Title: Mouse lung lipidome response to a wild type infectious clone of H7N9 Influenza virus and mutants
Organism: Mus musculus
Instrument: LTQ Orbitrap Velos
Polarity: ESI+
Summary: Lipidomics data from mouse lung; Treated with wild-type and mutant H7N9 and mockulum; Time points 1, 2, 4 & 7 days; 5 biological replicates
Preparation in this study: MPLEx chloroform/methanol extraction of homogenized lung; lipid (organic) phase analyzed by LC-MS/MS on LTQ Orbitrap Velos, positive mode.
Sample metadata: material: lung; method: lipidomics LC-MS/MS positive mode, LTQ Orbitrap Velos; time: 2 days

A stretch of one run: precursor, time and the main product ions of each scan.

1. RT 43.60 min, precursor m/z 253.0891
Ion m/z | int
---: | ---:
123.0758 | 480
139.0547 | 579
151.0903 | 749
169.0544 | 1280
175.0547 | 602
179.1318 | 800
193.0997 | 1931
195.0377 | 7333
195.9682 | 959
210.9751 | 8583
217.1156 | 2939
225.2263 | 617
235.1053 | 9999
235.8637 | 418

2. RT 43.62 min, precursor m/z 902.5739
Ion m/z | int
---: | ---:
286.9841 | 4143
455.3294 | 837
456.3147 | 1701
469.5647 | 1116
470.3815 | 912
603.7598 | 1586
756.7595 | 1047
815.5247 | 4113
816.5469 | 1341
817.5599 | 9999
842.4686 | 1588
843.7922 | 828
844.7023 | 2023
884.6307 | 3269

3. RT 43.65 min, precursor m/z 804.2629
Ion m/z | int
---: | ---:
184.1018 | 1354
267.0590 | 818
281.0401 | 4902
297.0647 | 1339
341.0300 | 1078
355.1612 | 4816
371.1273 | 6987
429.1198 | 6928
445.1353 | 4909
503.1237 | 9999
519.0991 | 2741
619.6726 | 1116
740.5360 | 819
741.2168 | 5634

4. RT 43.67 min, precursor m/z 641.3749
Ion m/z | int
---: | ---:
194.9292 | 9999
283.2356 | 460
341.3308 | 755
456.4595 | 801
469.2766 | 325
567.3624 | 441
577.5099 | 409
578.6116 | 605
581.4067 | 410
596.5658 | 363
605.4187 | 339
623.3564 | 2741
624.3636 | 688

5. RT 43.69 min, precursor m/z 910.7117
Ion m/z | int
---: | ---:
283.0212 | 3449
649.6631 | 3508
650.6168 | 9999
653.5631 | 1745
725.6885 | 3647
791.4727 | 8554
823.6841 | 6489
824.7163 | 2685
825.5419 | 2502
834.6591 | 1594
850.5706 | 1691
874.6260 | 1911
892.6240 | 5209
893.5862 | 2878

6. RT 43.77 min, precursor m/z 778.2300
Ion m/z | int
---: | ---:
184.0102 | 4763
281.0577 | 1000
371.1594 | 1400
373.0486 | 1029
429.1845 | 968
431.1246 | 1897
447.2141 | 1387
503.1632 | 1340
504.2378 | 1061
505.1857 | 3308
637.6246 | 1098
742.3235 | 1053
743.1914 | 9999
760.6750 | 1186

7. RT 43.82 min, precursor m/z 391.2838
Ion m/z | int
---: | ---:
113.1107 | 3733
148.9854 | 9599
166.9736 | 1915
261.0884 | 2344
279.1334 | 9999
373.3356 | 441

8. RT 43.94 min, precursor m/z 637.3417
Ion m/z | int
---: | ---:
215.1248 | 347
229.1078 | 536
285.1167 | 555
297.0529 | 1444
311.1571 | 439
337.2267 | 502
353.1164 | 2262
367.1443 | 892
375.0613 | 4072
385.1572 | 412
431.1389 | 9999
432.1293 | 1100
581.2435 | 2313
619.4052 | 337

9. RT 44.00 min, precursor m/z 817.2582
Ion m/z | int
---: | ---:
95.0857 | 375
109.1017 | 333
176.9919 | 368
184.0733 | 8207
185.0767 | 767
195.0023 | 592
198.9742 | 9999
216.9853 | 571
265.2530 | 471
339.2870 | 505
439.2232 | 712
535.2396 | 637
562.2553 | 434
601.5175 | 4389

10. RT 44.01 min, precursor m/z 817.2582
Ion m/z | int
---: | ---:
198.8791 | 379
601.5126 | 9999
602.3654 | 314
632.6744 | 428
633.6066 | 2412

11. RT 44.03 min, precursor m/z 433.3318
Ion m/z | int
---: | ---:
85.0708 | 3022
99.1364 | 1937
127.0081 | 5825
141.0354 | 7538
148.9511 | 2259
210.9552 | 612
275.0114 | 9667
289.0612 | 9999
293.1293 | 2546
307.2123 | 2546
318.9492 | 761
320.8717 | 6401
322.8953 | 5288
415.3163 | 1968

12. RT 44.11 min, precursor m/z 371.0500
Ion m/z | int
---: | ---:
116.9682 | 1535
195.0360 | 9999
268.9500 | 825
310.9971 | 998
329.0077 | 1118
353.0439 | 430
371.0548 | 633

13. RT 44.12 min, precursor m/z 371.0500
Ion m/z | int
---: | ---:
128.9915 | 1476
146.9982 | 1360
194.9852 | 2420
237.0520 | 318
241.1463 | 1399
259.1493 | 4799
269.0455 | 416
294.9864 | 1273
311.0489 | 1321
326.2819 | 371
329.0112 | 9999
329.8869 | 409
353.0331 | 3188
355.0797 | 3540

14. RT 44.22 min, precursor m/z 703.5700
Ion m/z | int
---: | ---:
183.9913 | 9999
184.9850 | 2357
186.0050 | 1067
685.5691 | 1736

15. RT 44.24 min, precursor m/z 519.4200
Ion m/z | int
---: | ---:
281.1177 | 1152
293.2660 | 785
389.3889 | 1029
416.1562 | 837
429.2339 | 959
445.3627 | 1422
459.3750 | 2285
461.4298 | 973
474.3197 | 5414
483.4228 | 973
500.5344 | 1734
501.5076 | 9999
502.5514 | 3935
503.2944 | 3462

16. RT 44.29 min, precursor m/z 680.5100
Ion m/z | int
---: | ---:
124.9999 | 314
184.0734 | 9999
185.0771 | 2661
186.0778 | 1227

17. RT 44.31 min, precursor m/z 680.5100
Ion m/z | int
---: | ---:
184.0053 | 9999
185.0141 | 2964
186.0152 | 1330
617.6488 | 618
635.6273 | 788
662.4437 | 727

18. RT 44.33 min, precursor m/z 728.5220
Ion m/z | int
---: | ---:
183.9883 | 9999
587.5355 | 331
630.5536 | 529
669.4370 | 1968
683.5085 | 1398
710.5875 | 485

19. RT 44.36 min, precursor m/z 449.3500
Ion m/z | int
---: | ---:
99.0828 | 1379
100.0759 | 890
141.0421 | 6620
142.0486 | 4829
143.1028 | 1067
148.9611 | 520
149.9820 | 472
289.1547 | 4133
290.1362 | 9159
291.0895 | 9999
308.1194 | 1304
309.1340 | 1666
431.3355 | 1031
433.1430 | 306

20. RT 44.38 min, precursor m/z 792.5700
Ion m/z | int
---: | ---:
95.0855 | 696
109.1009 | 487
121.1022 | 341
123.1169 | 387
184.0733 | 6440
185.0771 | 450
198.9743 | 2131
263.2390 | 494
313.2761 | 861
337.2753 | 689
465.2372 | 341
575.5035 | 9999
607.5555 | 1172
651.5376 | 650

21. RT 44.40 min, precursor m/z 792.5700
Ion m/z | int
---: | ---:
437.2354 | 2419
463.2923 | 386
575.5684 | 9999
605.6042 | 777
606.6006 | 1357
607.5946 | 6747
651.6906 | 1857
729.3212 | 410
774.6608 | 488
775.5820 | 443

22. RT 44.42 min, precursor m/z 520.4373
Ion m/z | int
---: | ---:
281.2507 | 629
439.4377 | 736
458.1968 | 1092
459.4709 | 674
461.2669 | 1952
462.3182 | 890
463.4142 | 1367
464.4512 | 827
475.6904 | 603
476.5281 | 2456
479.2450 | 691
502.4951 | 805
503.4527 | 9999
504.3181 | 3828

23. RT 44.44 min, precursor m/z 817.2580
Ion m/z | int
---: | ---:
183.9652 | 3925
198.9273 | 1352
599.5697 | 1410
600.5966 | 2358
630.7153 | 597
631.6917 | 4170
632.6086 | 9999
645.5482 | 1494
718.6653 | 590
756.7352 | 691
757.6855 | 938
758.6698 | 796
798.6716 | 1346
799.6497 | 1904

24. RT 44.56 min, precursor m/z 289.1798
Ion m/z | int
---: | ---:
106.1153 | 4765
107.1379 | 3266
135.1734 | 1152
177.0788 | 1037
189.1053 | 1033
191.2302 | 1357
207.1460 | 1168
229.1786 | 1076
231.0949 | 1605
243.9634 | 2403
245.1513 | 1183
247.1151 | 1130
271.1968 | 9999
272.0637 | 2414

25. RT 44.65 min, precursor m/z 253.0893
Ion m/z | int
---: | ---:
123.1124 | 719
137.0746 | 754
165.1305 | 798
169.0424 | 1329
193.0630 | 1158
195.0182 | 6659
197.1526 | 966
207.2462 | 1046
209.2172 | 520
210.9603 | 9999
217.1748 | 1791
225.1524 | 1232
235.1120 | 9843
236.2036 | 612

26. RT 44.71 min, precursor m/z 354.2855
Ion m/z | int
---: | ---:
103.0567 | 9999
175.0382 | 6845
309.1884 | 403
336.3107 | 950
337.2080 | 3708

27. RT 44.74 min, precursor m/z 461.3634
Ion m/z | int
---: | ---:
85.1218 | 3720
99.1066 | 4760
141.0998 | 9999
149.0067 | 1279
155.0546 | 5019
167.0155 | 806
289.1643 | 7465
289.7985 | 319
303.1160 | 7402
307.1833 | 8578
321.2235 | 8422
443.3623 | 469

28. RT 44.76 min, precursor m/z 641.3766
Ion m/z | int
---: | ---:
194.9314 | 9999
419.1565 | 571
495.4733 | 1106
511.3228 | 560
517.4303 | 6576
559.3740 | 599
560.4890 | 602
578.3170 | 1297
581.3395 | 795
583.5038 | 986
597.1774 | 514
622.7276 | 593
623.5697 | 2342
624.4697 | 1516

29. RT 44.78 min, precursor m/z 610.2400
Ion m/z | int
---: | ---:
104.1071 | 3764
105.1104 | 838
149.0450 | 1726
184.0733 | 8110
185.0771 | 1564
221.0843 | 3208
239.0946 | 1293
281.0515 | 1621
285.0097 | 3596
299.0618 | 2208
355.0699 | 9999
400.9850 | 1229
415.0369 | 924
418.9957 | 686

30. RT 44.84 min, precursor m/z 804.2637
Ion m/z | int
---: | ---:
183.9665 | 9999
281.0571 | 1413
355.1527 | 1666
371.0593 | 2351
429.0623 | 2364
444.2938 | 1754
445.0951 | 2063
503.0087 | 3488
605.6245 | 1871
619.5573 | 7856
663.6079 | 2319
741.0566 | 2785
745.5492 | 3530
786.6083 | 4951

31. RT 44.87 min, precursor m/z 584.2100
Ion m/z | int
---: | ---:
237.0793 | 9999
238.0798 | 3271
239.0759 | 5234
311.0982 | 529
313.0975 | 571

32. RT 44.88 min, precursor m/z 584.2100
Ion m/z | int
---: | ---:
237.0364 | 1605
238.0086 | 622
239.0412 | 1442
373.0665 | 521
535.1140 | 9999
535.7698 | 368

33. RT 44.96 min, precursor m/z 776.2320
Ion m/z | int
---: | ---:
184.0040 | 9999
281.0321 | 1846
371.1168 | 2654
390.3411 | 1185
429.0881 | 1986
445.2285 | 1636
503.0951 | 3398
519.2406 | 1554
591.5953 | 4065
717.4414 | 5668
740.2197 | 1165
741.1630 | 5815
757.6736 | 2018
758.6893 | 6142

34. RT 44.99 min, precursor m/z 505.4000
Ion m/z | int
---: | ---:
281.0712 | 599
295.2109 | 657
357.2053 | 425
376.4460 | 544
389.1729 | 429
424.2630 | 793
431.2087 | 604
445.2812 | 818
459.3504 | 1214
460.2841 | 9999
487.5087 | 3098
488.3431 | 1600
489.1972 | 1587
497.1031 | 857

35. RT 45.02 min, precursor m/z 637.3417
Ion m/z | int
---: | ---:
281.1317 | 357
311.1724 | 433
337.2062 | 395
353.2150 | 571
367.2156 | 1157
375.1269 | 4152
385.2102 | 424
417.1535 | 365
431.2083 | 9999
432.1981 | 626
581.2836 | 1465

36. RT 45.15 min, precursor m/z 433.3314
Ion m/z | int
---: | ---:
85.0839 | 3154
99.1269 | 1184
127.0712 | 5756
141.0479 | 5932
148.9666 | 1841
210.9156 | 608
275.0423 | 9999
289.0349 | 9355
293.1183 | 2851
307.1402 | 2329
318.9976 | 723
320.8987 | 4721
322.8858 | 3518
415.2815 | 1405

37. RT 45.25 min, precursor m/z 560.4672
Ion m/z | int
---: | ---:
265.1146 | 493
461.4410 | 9999
462.2922 | 577
463.3169 | 505
479.3728 | 1020
497.4955 | 2068
500.3238 | 770
501.0501 | 685
502.2178 | 872
511.2097 | 677
515.4379 | 3623
516.6982 | 572
542.4849 | 3388
543.3995 | 1608

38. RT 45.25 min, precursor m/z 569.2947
Ion m/z | int
---: | ---:
345.0443 | 1371
401.1071 | 6357
457.1697 | 9999

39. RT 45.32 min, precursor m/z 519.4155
Ion m/z | int
---: | ---:
123.1586 | 1162
281.0807 | 1916
329.1096 | 1161
341.0197 | 1308
431.2039 | 1893
443.4107 | 1555
459.2628 | 2394
461.2858 | 2771
463.1276 | 1836
474.1823 | 7323
483.8983 | 1471
500.4174 | 2727
501.4456 | 8905
502.8384 | 9999

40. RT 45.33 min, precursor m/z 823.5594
Ion m/z | int
---: | ---:
104.1071 | 982
120.9659 | 783
146.9817 | 486
184.0732 | 9999
185.0771 | 848
206.0529 | 437
222.0138 | 5302
223.0169 | 442
305.9806 | 8564
311.2343 | 324
341.3054 | 396
602.5242 | 781
624.5142 | 321
646.4561 | 724

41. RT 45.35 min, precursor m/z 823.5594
Ion m/z | int
---: | ---:
184.1304 | 3088
221.9916 | 2190
305.9945 | 7709
341.3267 | 1265
385.3174 | 1137
624.6987 | 1341
628.8439 | 2344
630.0677 | 1097
638.6037 | 6415
722.6261 | 1737
764.6638 | 3396
778.5459 | 2773
805.5640 | 9999
806.6172 | 3669

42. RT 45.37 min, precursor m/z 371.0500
Ion m/z | int
---: | ---:
129.0250 | 1301
147.0281 | 1008
195.0175 | 2651
241.1217 | 1267
259.1626 | 4760
294.9936 | 1401
310.9018 | 1065
325.2296 | 545
326.2798 | 638
329.0253 | 9999
353.1225 | 2888
355.0796 | 2469

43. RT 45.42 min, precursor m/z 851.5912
Ion m/z | int
---: | ---:
102.0551 | 9999
184.0734 | 2434
243.9960 | 2791
279.2679 | 509
367.1819 | 472
392.0869 | 422
415.7418 | 438
481.4744 | 429
540.4907 | 471
665.2266 | 451
668.5973 | 918
750.4495 | 715
793.4803 | 716
819.4741 | 2475

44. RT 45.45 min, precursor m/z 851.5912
Ion m/z | int
---: | ---:
324.2435 | 3015
385.2748 | 1955
465.2859 | 372
496.3626 | 655
566.2938 | 2430
607.5215 | 9999
666.6301 | 304
806.5508 | 3239
833.6454 | 485

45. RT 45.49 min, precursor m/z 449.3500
Ion m/z | int
---: | ---:
86.0912 | 945
99.0956 | 1653
100.1173 | 1467
141.0409 | 6674
142.0603 | 5195
143.0505 | 1249
148.9202 | 1233
149.9182 | 674
289.1664 | 4416
290.1541 | 8632
291.1127 | 9999
308.1429 | 1988
309.1331 | 2531
431.3075 | 2076

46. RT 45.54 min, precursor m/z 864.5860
Ion m/z | int
---: | ---:
257.9872 | 1993
607.5635 | 1764
679.5709 | 9999
724.5856 | 2055
766.6235 | 1640
777.5713 | 2585
779.5981 | 1074
801.0812 | 1329
801.7919 | 969
805.9890 | 945
806.6390 | 1051
832.6410 | 1189
846.6740 | 3486
847.7773 | 1439

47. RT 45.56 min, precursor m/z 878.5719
Ion m/z | int
---: | ---:
183.9778 | 9999
568.4503 | 641
693.6155 | 987
791.5470 | 2125
792.5372 | 643
793.4867 | 881
820.5791 | 313
860.6530 | 699

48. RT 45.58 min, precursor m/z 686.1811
Ion m/z | int
---: | ---:
149.0450 | 1150
221.0842 | 969
223.0633 | 1990
225.0430 | 1800
281.0509 | 1850
285.0094 | 2859
299.0616 | 2226
341.0175 | 1680
343.0157 | 977
355.0696 | 9999
357.0682 | 1019
359.0279 | 2529
361.0256 | 1797
429.0888 | 1167

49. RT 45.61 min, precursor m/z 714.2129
Ion m/z | int
---: | ---:
154.9651 | 2333
210.9781 | 2980
265.2501 | 3159
303.2657 | 3056
355.0696 | 2291
371.0767 | 2394
375.3033 | 5560
376.2439 | 1652
393.2749 | 5003
419.3353 | 1939
449.2848 | 1870
457.4105 | 1600
577.5865 | 9999
578.5653 | 4926

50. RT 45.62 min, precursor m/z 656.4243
Ion m/z | int
---: | ---:
118.0500 | 353
443.1769 | 545
499.2396 | 9999
555.3019 | 5898
611.3641 | 1232

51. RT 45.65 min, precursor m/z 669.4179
Ion m/z | int
---: | ---:
431.0178 | 1492
432.0432 | 1836
484.4846 | 1422
504.1629 | 3340
522.2686 | 1279
544.5487 | 2925
564.0231 | 5493
571.6108 | 1551
606.5792 | 2005
609.5540 | 2025
611.4320 | 1909
613.3357 | 9999
624.4045 | 4592
651.5411 | 4714

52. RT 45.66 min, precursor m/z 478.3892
Ion m/z | int
---: | ---:
95.0853 | 4106
97.0645 | 4362
99.0439 | 4227
100.1123 | 9999
109.1003 | 4812
121.0996 | 2841
123.0815 | 3285
149.0232 | 8527
154.1594 | 6326
156.1743 | 4319
184.0746 | 5319
295.6821 | 2843
323.1650 | 2926
460.3465 | 3775

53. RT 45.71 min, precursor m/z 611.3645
Ion m/z | int
---: | ---:
357.0676 | 352
443.1774 | 602
444.1805 | 1225
499.2401 | 2551
500.2433 | 9999
556.3055 | 1855

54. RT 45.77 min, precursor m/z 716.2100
Ion m/z | int
---: | ---:
184.0074 | 9999
353.1458 | 925
355.0941 | 1964
357.0432 | 1788
371.1180 | 1597
372.1788 | 1424
373.0950 | 1911
533.5931 | 1015
575.6345 | 2486
579.5651 | 2007
580.7114 | 892
671.3309 | 1429
698.6885 | 3623
699.6471 | 1180

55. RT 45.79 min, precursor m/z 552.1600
Ion m/z | int
---: | ---:
237.0798 | 9999
237.8855 | 401
239.1712 | 431
503.1290 | 2292
507.4775 | 571
533.7550 | 309
534.5450 | 783
535.1874 | 1595

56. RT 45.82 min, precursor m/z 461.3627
Ion m/z | int
---: | ---:
83.1108 | 563
99.0617 | 3230
113.0768 | 492
141.0630 | 6445
148.9578 | 667
155.0625 | 4465
289.0864 | 9999
303.0657 | 6904
307.1443 | 3557
321.1617 | 2514

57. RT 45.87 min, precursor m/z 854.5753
Ion m/z | int
---: | ---:
104.1066 | 570
109.1005 | 399
120.9661 | 2318
124.0365 | 462
125.0000 | 862
184.0732 | 9999
207.9976 | 713
222.0138 | 2680
305.9810 | 1366
463.2206 | 442
472.2866 | 377
487.2125 | 380
488.8220 | 427
767.4514 | 1030

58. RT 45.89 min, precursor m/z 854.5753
Ion m/z | int
---: | ---:
184.0337 | 1030
222.1281 | 1235
306.0494 | 945
609.6008 | 1256
610.5457 | 1493
655.6674 | 1991
669.5938 | 9999
693.2123 | 801
753.5715 | 3017
756.6421 | 901
767.5811 | 4292
801.7655 | 824
836.6230 | 3227
837.5896 | 1767

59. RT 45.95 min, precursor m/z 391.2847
Ion m/z | int
---: | ---:
71.0942 | 1444
113.0800 | 3532
149.0045 | 9999
166.9918 | 2074
261.0373 | 2212
279.1708 | 9477
373.3261 | 897

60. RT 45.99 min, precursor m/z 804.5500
Ion m/z | int
---: | ---:
183.9713 | 9999
444.2953 | 469
503.1172 | 495
605.6067 | 582
619.5889 | 1588
741.1873 | 456
745.5593 | 804
786.5464 | 1339

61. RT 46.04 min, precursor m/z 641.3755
Ion m/z | int
---: | ---:
195.0486 | 9999
284.2747 | 1296
354.3612 | 1445
456.4482 | 1676
483.3755 | 1070
517.5405 | 2081
560.4646 | 928
565.5970 | 1213
578.5388 | 2407
581.4750 | 1523
583.4358 | 1349
595.6720 | 1603
623.5958 | 4250
624.6008 | 1003

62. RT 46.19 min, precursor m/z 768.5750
Ion m/z | int
---: | ---:
95.0858 | 459
109.1015 | 373
184.0735 | 468
198.9745 | 1938
239.2372 | 910
313.2743 | 1489
551.5036 | 9999

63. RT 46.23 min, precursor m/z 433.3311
Ion m/z | int
---: | ---:
85.0905 | 3008
99.1118 | 1351
127.0720 | 5663
141.0440 | 6186
148.9577 | 1830
275.0535 | 9999
289.0714 | 9584
293.2053 | 3195
307.1496 | 2154
318.9922 | 709
320.8755 | 4985
322.8752 | 3220
415.2929 | 1506
416.3041 | 784

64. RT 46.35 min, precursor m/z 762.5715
Ion m/z | int
---: | ---:
183.9643 | 6772
184.9858 | 386
505.1721 | 450
506.1993 | 364
577.5017 | 9999
578.4958 | 459
590.5244 | 323
621.5004 | 9804
622.4260 | 330
704.5056 | 1495
706.4590 | 938
727.1610 | 1086
744.6361 | 1688
745.6636 | 334

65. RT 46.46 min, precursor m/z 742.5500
Ion m/z | int
---: | ---:
184.0101 | 5004
379.3581 | 602
559.5402 | 516
601.6257 | 6064
644.1351 | 540
648.6556 | 1037
649.6107 | 961
679.6914 | 1046
683.5391 | 7441
696.7238 | 1059
697.5488 | 9999
698.4031 | 541
724.6176 | 3244
725.6062 | 842

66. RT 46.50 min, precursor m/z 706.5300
Ion m/z | int
---: | ---:
183.9748 | 9999
184.9400 | 2678
185.9448 | 1354

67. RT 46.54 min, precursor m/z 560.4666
Ion m/z | int
---: | ---:
255.1443 | 681
360.4351 | 703
361.3429 | 1310
430.3411 | 967
443.3102 | 734
461.4058 | 9999
479.3650 | 946
486.5708 | 972
497.4283 | 3913
500.5370 | 973
515.4644 | 2788
525.1978 | 818
542.5009 | 6718
543.4672 | 3664

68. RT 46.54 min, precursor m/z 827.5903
Ion m/z | int
---: | ---:
95.0857 | 399
102.0552 | 9999
121.1013 | 468
135.1170 | 309
184.0733 | 1207
279.2683 | 1090
324.2899 | 362
644.4716 | 396

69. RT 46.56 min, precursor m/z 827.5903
Ion m/z | int
---: | ---:
324.2852 | 2829
361.2582 | 1415
441.2704 | 385
496.2861 | 707
542.2978 | 3232
583.5168 | 9999
584.1521 | 393
767.5942 | 566
768.5598 | 660
782.5282 | 3186
809.7146 | 549
827.5959 | 493

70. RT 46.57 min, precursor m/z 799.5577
Ion m/z | int
---: | ---:
109.1019 | 344
125.0001 | 520
184.0733 | 9999
185.0770 | 1161
193.0371 | 1543
219.1743 | 1764
234.1610 | 635
307.1167 | 390
363.1787 | 701
518.2979 | 335

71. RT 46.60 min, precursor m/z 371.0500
Ion m/z | int
---: | ---:
129.0295 | 890
146.9768 | 805
194.9847 | 2398
203.0215 | 324
241.1542 | 790
259.1341 | 2575
268.3294 | 329
294.9885 | 1306
311.0410 | 1057
325.2364 | 442
328.9933 | 9999
352.1799 | 300
353.1169 | 3039
355.0647 | 1660

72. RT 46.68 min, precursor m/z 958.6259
Ion m/z | int
---: | ---:
286.9920 | 611
334.4092 | 595
436.9550 | 544
505.4511 | 642
651.7620 | 1238
652.6217 | 1103
653.5939 | 9999
692.1598 | 386
898.6542 | 559
900.4292 | 416
913.5764 | 657
922.8027 | 860
940.8585 | 2259
941.6835 | 349

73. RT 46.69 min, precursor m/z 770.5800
Ion m/z | int
---: | ---:
551.5662 | 1689
552.5282 | 3083
553.5121 | 9999
554.4441 | 318
599.5074 | 6425

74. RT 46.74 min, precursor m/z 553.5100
Ion m/z | int
---: | ---:
123.0892 | 545
124.0798 | 216
125.1123 | 202
137.0334 | 490
138.0563 | 205
151.0765 | 309
221.1507 | 435
222.2561 | 480
239.1734 | 4034
240.1548 | 4194
241.1719 | 890
508.5849 | 185
535.1802 | 181
553.5131 | 9999

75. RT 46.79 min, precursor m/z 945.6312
Ion m/z | int
---: | ---:
219.1357 | 2605
261.1595 | 1959
279.2448 | 1878
362.1515 | 2961
524.4158 | 570
579.4521 | 937
608.4552 | 643
624.4797 | 9999
725.5552 | 542
743.4436 | 713
783.5975 | 1128
799.5028 | 1021
826.6038 | 489
927.6637 | 1205

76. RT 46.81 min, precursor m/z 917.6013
Ion m/z | int
---: | ---:
194.9428 | 9662
219.1367 | 2739
362.1377 | 2593
469.4180 | 2334
470.3690 | 3462
551.5842 | 2761
564.3013 | 5795
629.5642 | 3078
632.4597 | 1742
686.3496 | 1673
742.3475 | 2003
799.3765 | 9999
872.6600 | 2649
899.5208 | 5463

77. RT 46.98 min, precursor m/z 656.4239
Ion m/z | int
---: | ---:
443.1772 | 522
499.2398 | 9999
555.3024 | 6557
611.3645 | 1542

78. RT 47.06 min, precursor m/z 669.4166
Ion m/z | int
---: | ---:
194.9864 | 1620
311.3150 | 956
431.1583 | 1285
432.1318 | 3054
544.5866 | 1030
564.1760 | 2304
571.5213 | 1860
606.4972 | 3010
609.4913 | 1050
611.3416 | 9999
613.3774 | 3076
623.4077 | 2773
624.4642 | 7167
651.3107 | 7338

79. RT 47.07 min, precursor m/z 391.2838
Ion m/z | int
---: | ---:
71.0586 | 1361
113.0463 | 3322
148.9323 | 9374
166.9457 | 2090
261.0019 | 2175
279.0988 | 9999
373.2110 | 585

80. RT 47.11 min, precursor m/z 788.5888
Ion m/z | int
---: | ---:
183.9928 | 2086
603.5532 | 9999
616.6003 | 724
647.5117 | 457
730.6492 | 1282
770.5693 | 880

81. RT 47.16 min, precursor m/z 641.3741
Ion m/z | int
---: | ---:
195.0175 | 9999
456.4032 | 1175
542.3205 | 818
560.4274 | 763
577.5536 | 696
578.5307 | 2561
583.3701 | 1088
595.6576 | 767
596.5106 | 1361
599.3866 | 791
605.6392 | 1205
622.9958 | 2181
623.6398 | 2439
624.5410 | 1534

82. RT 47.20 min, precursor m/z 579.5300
Ion m/z | int
---: | ---:
239.1653 | 859
240.1997 | 1135
241.2278 | 303
247.2498 | 357
248.2822 | 449
265.1795 | 1629
266.2148 | 2274
267.1975 | 879
321.3324 | 266
322.3955 | 523
323.3088 | 283
504.5688 | 271
505.5378 | 585
579.5295 | 9999

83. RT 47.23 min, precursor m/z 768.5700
Ion m/z | int
---: | ---:
184.0732 | 2123
239.2366 | 397
313.2742 | 1085
551.5031 | 9999

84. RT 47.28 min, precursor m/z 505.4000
Ion m/z | int
---: | ---:
281.1339 | 944
283.1404 | 1824
321.2310 | 746
391.7071 | 918
431.3795 | 767
442.2009 | 1798
459.3348 | 1644
460.3239 | 8222
469.3803 | 769
486.5475 | 1518
487.4228 | 9999
488.4984 | 3064
489.1848 | 1802
497.3888 | 1749

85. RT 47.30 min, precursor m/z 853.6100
Ion m/z | int
---: | ---:
324.2467 | 1128
350.3666 | 1042
361.3392 | 664
387.2484 | 942
522.3438 | 352
542.2358 | 1382
568.3315 | 984
609.5464 | 9999
808.5295 | 2961

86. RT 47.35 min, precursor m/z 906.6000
Ion m/z | int
---: | ---:
341.0717 | 4641
355.0655 | 6327
429.0757 | 9999
430.0493 | 1911
577.6732 | 2712
591.6219 | 1538
601.6154 | 3391
605.7388 | 1673
607.6040 | 1383
843.8531 | 3266
848.6471 | 4216
861.4066 | 1643
888.6786 | 6362
889.6313 | 2181

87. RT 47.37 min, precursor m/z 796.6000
Ion m/z | int
---: | ---:
577.6237 | 1514
578.6604 | 3357
579.5676 | 9999
580.3395 | 370
625.5814 | 973

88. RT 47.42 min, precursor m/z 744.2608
Ion m/z | int
---: | ---:
184.0732 | 9999
185.0770 | 630
200.1631 | 532
237.0775 | 482
283.8860 | 477
317.9665 | 572
355.0657 | 1160
359.0259 | 1013
420.8257 | 524
485.9446 | 556
603.6390 | 494
604.1661 | 648
698.6346 | 479
736.7784 | 552

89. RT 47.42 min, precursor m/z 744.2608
Ion m/z | int
---: | ---:
184.0752 | 442
281.0568 | 721
297.0786 | 529
341.0852 | 374
355.0358 | 2489
371.1369 | 2458
429.0713 | 9999
445.0623 | 4602
519.1332 | 915
651.2080 | 488
667.0931 | 4011
681.1713 | 3015
684.5834 | 403

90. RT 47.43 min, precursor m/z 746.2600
Ion m/z | int
---: | ---:
184.0262 | 3418
355.0269 | 1631
357.0826 | 2125
373.1508 | 2175
429.0480 | 4758
430.0833 | 4108
431.0665 | 9999
445.1534 | 2063
446.1541 | 1687
447.1832 | 4148
575.5549 | 9296
669.2017 | 5361
683.1764 | 6640
728.3857 | 2497

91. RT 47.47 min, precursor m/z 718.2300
Ion m/z | int
---: | ---:
184.1046 | 1166
357.1158 | 1401
371.1089 | 1739
372.1713 | 764
373.1045 | 1664
429.0710 | 3374
430.1047 | 2118
431.1352 | 5898
445.1821 | 1213
446.2119 | 898
447.1044 | 2727
653.1802 | 1449
669.0746 | 9999
683.1925 | 6850
